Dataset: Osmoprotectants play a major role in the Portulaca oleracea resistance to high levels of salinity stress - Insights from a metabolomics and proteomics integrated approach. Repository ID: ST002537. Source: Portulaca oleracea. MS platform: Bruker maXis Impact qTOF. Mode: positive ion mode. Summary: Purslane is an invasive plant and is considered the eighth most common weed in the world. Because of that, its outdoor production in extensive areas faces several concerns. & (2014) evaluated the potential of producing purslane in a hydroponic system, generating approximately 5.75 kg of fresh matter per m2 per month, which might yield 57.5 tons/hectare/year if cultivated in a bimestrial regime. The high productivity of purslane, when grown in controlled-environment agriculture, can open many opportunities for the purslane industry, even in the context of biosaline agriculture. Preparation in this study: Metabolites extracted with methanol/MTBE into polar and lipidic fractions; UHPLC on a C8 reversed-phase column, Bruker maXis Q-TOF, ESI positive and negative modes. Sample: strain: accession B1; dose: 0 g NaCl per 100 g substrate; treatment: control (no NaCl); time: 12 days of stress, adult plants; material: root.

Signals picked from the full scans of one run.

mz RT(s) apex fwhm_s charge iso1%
393.3 977 2.1e3 2 - -
527.4 978 1.7e3 5 - -
325.3 978 1.5e3 3 - -
415.3 978 1.5e3 5 - -
698.5 978 1.4e3 13 - -
751.5 979 1.8e3 5 - -
385.2 979 1.8e3 5 - -
371.3 979 1.7e3 5 - -
151.1 979 1.4e3 3 - -
401.2 979 1.2e3 3 - -
723.0 980 1.4e3 3 - -
98.0 981 1.7e3 14 - -
162.0 981 1.7e3 15 - -
304.3 981 1.6e3 6 - -
245.1 981 1.3e3 3 - -
256.3 982 1.9e3 4 - -
385.2 982 1.4e3 10 - -
754.0 983 2.1e3 52 - -
575.4 983 1.5e3 3 - -
339.3 983 2.0e3 21 - -
393.3 984 2.2e3 1 - -
375.3 984 2.2e3 25 - -
694.0 984 1.6e3 11 - -
98.5 984 1.4e3 3 - -
551.6 984 1.4e3 6 - -
289.1 985 1.2e3 1 - -
81.0 985 1.6e3 4 - -
385.3 986 1.5e3 10 - -
693.5 986 2.3e3 38 - -
245.1 987 1.2e3 4 - -
751.5 987 1.5e3 7 - -
391.3 989 1.5e3 5 - -
610.2 989 1.3e3 3 - -
438.4 989 1.1e3 4 - -
414.3 990 1.7e3 9 - -
289.1 990 1.5e3 6 - -
279.2 991 1.5e3 10 - -
160.0 991 1.8e3 34 - -
339.3 991 1.8e3 9 - -
684.6 991 1.7e3 10 - -
372.3 991 1.2e3 3 - -
113.1 991 1.2e3 3 - -
383.3 992 1.3e3 3 - -
610.2 992 1.4e3 5 - -
385.3 992 1.4e3 4 - -
150.1 992 1.4e3 5 - -
501.4 993 1.9e3 5 - -
457.3 993 2.2e3 23 - -
698.5 993 1.4e3 2 - -
301.1 993 1.4e3 4 - -
696.5 994 2.3e3 31 - -
664.5 994 1.4e3 4 - -
694.0 994 1.5e3 2 - -
91.0 995 1.5e3 3 - -
693.5 996 1.9e3 8 - -
241.2 996 2.2e3 10 - -
452.4 996 1.6e3 6 - -
147.1 996 2.0e3 7 - -
129.1 996 1.8e3 6 - -
391.3 996 1.6e3 6 - -
162.0 997 1.5e3 8 - -
239.1 997 1.5e3 5 - -
245.1 997 1.3e3 3 - -
385.3 998 1.4e3 4 - -
751.5 998 1.4e3 3 - -
645.5 998 1.5e3 3 - -
150.1 998 1.2e3 4 - -
640.5 999 1.6e3 6 - -
98.0 999 1.3e3 3 - -
694.0 999 1.2e3 4 - -
540.4 999 1.2e3 2 - -
722.5 999 1.3e3 4 - -
144.0 1000 1.7e3 13 - -
473.2 1001 2.2e3 7 - -
501.4 1001 1.7e3 4 - -
596.5 1001 1.5e3 7 - -
224.1 1002 1.8e3 2 - -
480.2 1002 1.8e3 9 - -
113.1 1002 1.3e3 4 - -
665.0 1002 1.5e3 1 - -
194.1 1003 2.1e3 6 - -
394.3 1003 1.8e3 11 - -
547.2 1003 1.2e3 5 - -
211.0 1003 1.8e3 7 - -
664.5 1003 2.1e3 16 - -
391.3 1003 1.3e3 4 - -
195.1 1004 2.2e3 19 - -
452.4 1004 1.2e3 3 - -
81.0 1005 1.5e3 3 - -
552.5 1006 1.1e3 2 - -
339.3 1006 2.1e3 14 - -
610.1 1006 1.5e3 5 - -
665.0 1007 1.6e3 5 - -
224.1 1007 1.4e3 4 - -
409.3 1007 1.3e3 4 - -
477.8 1007 1.0e3 2 - -
98.0 1007 1.3e3 3 - -
338.3 1007 1.5e3 4 - -
160.0 1007 1.4e3 5 - -
96.0 1008 1.6e3 2 - -
606.9 1008 1.3e3 3 - -
557.4 1009 1.8e3 10 - -
754.5 1011 1.5e3 14 - -
250.2 1011 2.0e3 20 - -
179.1 1011 1.9e3 8 - -
301.1 1011 1.7e3 10 - -
383.3 1011 1.5e3 5 - -
357.1 1012 1.8e3 6 - -
385.2 1012 1.8e3 10 - -
469.3 1012 1.7e3 12 - -
626.4 1012 1.5e3 4 - -
523.2 1012 1.8e3 9 - -
81.0 1012 1.8e3 6 - -
425.4 1013 2.2e3 7 - -
756.5 1013 1.7e3 7 - -
610.1 1013 1.6e3 7 - -
385.3 1013 1.5e3 5 - -
589.4 1013 1.3e3 6 - -
699.0 1013 1.2e3 2 - -
370.3 1014 2.0e3 6 - -
547.2 1014 1.8e3 3 - -
670.4 1014 1.5e3 7 - -
698.5 1014 1.8e3 6 - -
437.2 1014 1.2e3 4 - -
469.4 1014 2.1e3 9 - -
150.1 1014 1.8e3 19 - -
531.4 1014 1.7e3 6 - -
294.9 1015 1.6e3 4 - -
261.1 1015 1.9e3 4 - -
172.1 1016 2.0e3 6 - -
545.4 1016 1.8e3 6 - -
561.4 1016 1.8e3 3 - -
610.2 1016 1.7e3 4 - -
619.9 1016 1.7e3 5 - -
122.1 1016 1.5e3 8 - -
244.9 1016 1.3e3 4 - -
232.9 1016 2.0e3 7 - -
677.9 1017 1.6e3 4 - -
455.1 1017 2.1e3 13 - -
414.3 1017 1.5e3 6 - -
473.3 1018 1.7e3 4 - -
614.8 1018 1.4e3 2 - -
429.3 1018 1.9e3 4 - -
754.0 1018 1.7e3 4 - -
409.3 1018 1.7e3 8 - -
523.6 1018 1.5e3 7 - -
222.8 1018 1.4e3 6 - -
304.3 1018 1.3e3 3 - -
677.4 1018 1.9e3 14 - -
546.8 1018 1.7e3 3 - -
365.2 1018 1.7e3 4 - -
558.1 1018 1.6e3 7 - -
559.1 1018 1.4e3 8 - -
266.8 1019 2.2e3 4 - -
617.4 1019 1.8e3 6 - -
371.3 1019 1.8e3 2 - -
391.3 1019 1.7e3 3 - -
341.2 1019 2.3e3 6 - -
358.8 1019 2.0e3 3 - -
675.4 1019 1.9e3 6 - -
510.8 1019 1.7e3 3 - -
232.1 1019 1.5e3 5 - -
250.9 1019 1.1e3 3 - -
562.8 1020 1.6e3 3 - -
810.1 1020 1.2e3 3 - -
494.6 1020 1.7e3 24 - -
665.0 1021 2.2e3 5 - -
265.1 1021 2.1e3 5 - -
482.4 1021 1.1e3 2 - -
195.1 1021 1.7e3 7 - -
623.9 1021 1.2e3 3 - -
606.9 1022 1.9e3 5 - -
285.3 1022 1.9e3 2 - -
521.8 1022 1.7e3 5 - -
422.3 1022 1.6e3 2 - -
551.6 1022 1.3e3 6 - -
471.1 1022 1.9e3 5 - -
373.1 1022 1.5e3 1 - -
409.3 1022 1.4e3 2 - -
261.1 1023 2.2e3 3 - -
241.2 1023 1.3e3 2 - -
338.3 1023 1.8e3 2 - -
469.8 1023 2.3e3 1 - -
244.9 1023 1.8e3 2 - -
273.9 1024 2.2e3 3 - -
485.8 1024 2.1e3 4 - -
161.0 1024 2.0e3 13 - -
130.0 1024 2.0e3 2 - -
449.8 1024 1.5e3 2 - -
212.1 1024 1.5e3 2 - -
250.9 1024 2.1e3 1 - -
324.9 1024 1.8e3 1 - -
266.9 1024 1.7e3 2 - -
204.0 1024 1.6e3 7 - -
86.0 1024 2.2e3 1 - -
80.5 1024 1.9e3 1 - -
95.0 1024 1.3e3 2 - -
118.5 1025 2.2e3 2 - -
121.0 1025 2.2e3 3 - -
161.0 1025 2.1e3 8 - -
248.9 1025 1.6e3 2 - -
176.0 1025 1.5e3 2 - -
121.0 1025 1.4e3 3 - -
116.5 1025 2.2e3 2 - -
197.0 1025 2.3e3 6 - -
253.0 1025 1.8e3 3 - -
184.0 1025 1.6e3 4 - -
278.9 1026 1.8e3 4 - -
170.0 1026 1.7e3 3 - -
318.9 1026 2.2e3 4 - -
300.9 1026 2.1e3 3 - -
131.0 1026 2.0e3 4 - -
259.9 1027 2.0e3 3 - -
277.9 1027 1.8e3 6 - -
271.9 1027 1.9e3 9 - -
136.0 1027 1.6e3 1 - -
123.0 1028 2.2e3 15 - -
145.0 1029 1.6e3 2 - -
151.9 1030 1.5e3 5 - -
167.0 1030 1.5e3 3 - -
158.0 1030 2.1e3 17 - -
161.0 1030 1.6e3 4 - -
270.9 1030 1.2e3 3 - -
191.0 1031 1.3e3 5 - -
512.8 1031 1.5e3 4 - -
184.0 1031 1.5e3 5 - -
318.9 1031 1.4e3 3 - -
313.9 1031 1.9e3 4 - -
145.5 1031 1.8e3 4 - -
200.0 1032 2.3e3 12 - -
251.0 1032 1.4e3 5 - -
323.9 1032 1.5e3 2 - -
275.9 1033 2.0e3 11 - -
258.9 1033 1.5e3 7 - -
303.9 1033 1.1e3 3 - -
426.8 1033 1.9e3 6 - -
130.0 1033 1.6e3 3 - -
103.0 1033 1.4e3 4 - -
179.0 1034 2.0e3 7 - -
184.0 1034 1.9e3 21 - -
115.0 1034 2.0e3 3 - -
77.0 1034 1.7e3 10 - -
277.9 1035 1.4e3 2 - -
326.9 1036 1.8e3 2 - -
149.0 1036 1.7e3 6 - -
293.9 1037 1.5e3 4 - -
174.0 1037 2.1e3 28 - -
313.9 1037 1.4e3 5 - -
200.0 1038 1.8e3 3 - -
130.0 1038 1.6e3 5 - -
231.9 1039 2.1e3 7 - -
200.0 1039 1.7e3 2 - -
194.1 1040 1.9e3 21 - -
115.0 1040 1.6e3 4 - -
237.0 1040 1.6e3 5 - -
213.9 1041 1.6e3 4 - -
112.0 1041 1.6e3 5 - -
225.1 1041 1.5e3 4 - -
185.0 1041 1.5e3 3 - -
145.5 1041 1.4e3 2 - -
119.1 1042 1.3e3 4 - -
246.9 1042 1.7e3 13 - -
149.0 1042 1.7e3 7 - -
115.0 1042 1.4e3 2 - -
275.9 1043 2.1e3 21 - -
111.0 1043 1.6e3 4 - -
149.0 1043 1.1e3 2 - -
280.9 1043 2.2e3 9 - -
426.8 1043 1.9e3 15 - -
103.0 1044 1.5e3 4 - -
157.0 1045 1.4e3 10 - -
149.9 1045 1.3e3 2 - -
161.0 1045 2.0e3 10 - -
158.0 1045 1.5e3 6 - -
103.1 1046 1.9e3 5 - -
115.0 1046 1.6e3 10 - -
408.8 1046 1.5e3 5 - -
471.8 1046 1.5e3 2 - -
202.0 1047 1.8e3 17 - -
99.9 1048 1.5e3 3 - -
287.9 1049 1.9e3 12 - -
149.0 1049 1.7e3 9 - -
96.5 1049 1.6e3 3 - -
111.0 1049 1.3e3 4 - -
280.9 1049 1.1e3 4 - -
161.0 1050 1.7e3 4 - -
179.0 1051 1.8e3 15 - -
471.8 1052 1.3e3 3 - -
119.0 1052 1.3e3 3 - -
96.5 1053 1.7e3 2 - -
119.1 1053 1.5e3 4 - -
154.0 1054 1.6e3 3 - -
105.0 1055 1.6e3 16 - -
184.0 1055 1.2e3 4 - -
104.5 1055 2.0e3 8 - -
149.0 1056 1.9e3 5 - -
98.0 1056 1.7e3 5 - -
154.0 1057 1.5e3 2 - -
149.0 1057 1.7e3 1 - -
119.0 1058 1.6e3 4 - -
144.0 1059 1.5e3 2 - -
179.0 1061 1.5e3 5 - -
174.0 1061 1.5e3 1 - -
105.0 1061 1.5e3 2 - -
204.0 1062 2.3e3 20 - -
100.9 1063 1.2e3 6 - -
105.0 1064 1.9e3 13 - -
119.1 1065 1.7e3 3 - -
176.0 1066 1.3e3 2 - -
174.0 1067 1.6e3 5 - -
106.0 1068 1.3e3 5 - -
96.5 1068 1.8e3 2 - -
164.0 1069 1.4e3 4 - -
96.5 1072 1.6e3 3 - -
96.5 1074 1.4e3 4 - -
119.1 1077 1.7e3 16 - -
96.5 1081 1.6e3 15 - -
172.0 1084 1.5e3 4 - -
105.0 1085 1.5e3 9 - -
88.0 1085 1.8e3 13 - -
187.0 1088 1.6e3 7 - -
219.0 1092 1.5e3 4 - -
131.0 1093 1.5e3 6 - -
88.0 1093 1.6e3 5 - -
119.1 1098 1.6e3 8 - -
95.5 1098 1.4e3 4 - -
105.0 1102 1.6e3 11 - -
96.5 1102 1.5e3 3 - -
119.1 1104 1.9e3 7 - -
105.0 1109 1.6e3 9 - -
135.9 1111 1.5e3 3 - -
96.5 1112 1.6e3 8 - -
119.1 1113 1.4e3 3 - -
96.5 1116 1.5e3 3 - -
135.9 1117 1.2e3 2 - -
102.1 1117 1.9e3 6 - -
149.0 1118 2.2e3 71 - -
119.1 1118 1.9e3 8 - -
107.0 1118 1.4e3 2 - -
97.0 1119 1.6e3 10 - -
96.5 1120 1.5e3 3 - -
132.0 1120 1.4e3 6 - -
105.0 1124 1.7e3 8 - -
96.5 1126 1.3e3 3 - -
102.1 1128 1.8e3 12 - -
96.5 1131 1.7e3 12 - -
105.0 1131 1.5e3 3 - -
114.0 1134 1.5e3 4 - -
205.0 1134 1.7e3 8 - -
119.1 1135 1.3e3 7 - -
175.0 1135 1.3e3 3 - -
105.0 1137 1.6e3 7 - -
205.0 1139 1.7e3 11 - -
98.5 1139 1.6e3 4 - -
102.1 1144 2.2e3 3 - -
119.1 1145 1.8e3 14 - -
105.0 1152 2.1e3 16 - -
102.1 1154 1.4e3 8 - -
201.0 1154 1.3e3 3 - -
205.0 1155 1.4e3 7 - -
238.0 1158 1.8e3 11 - -
96.0 1159 1.6e3 2 - -
119.1 1160 1.6e3 10 - -
96.0 1162 1.5e3 2 - -
102.1 1163 1.6e3 2 - -
205.0 1164 1.5e3 8 - -
96.0 1165 1.4e3 3 - -
119.1 1171 1.3e3 4 - -
205.0 1173 1.6e3 4 - -
102.1 1173 1.5e3 3 - -
96.5 1173 1.5e3 20 - -
119.1 1182 1.3e3 2 - -
236.0 1183 1.5e3 2 - -
236.0 1189 1.3e3 3 - -
236.0 1193 1.6e3 2 - -
238.0 1193 1.5e3 2 - -
96.5 1193 1.4e3 3 - -
119.1 1197 1.5e3 11 - -
105.0 1201 1.2e3 2 - -
186.0 1203 1.4e3 5 - -
236.0 1203 1.4e3 4 - -
87.0 1204 1.7e3 4 - -
105.0 1205 1.4e3 3 - -
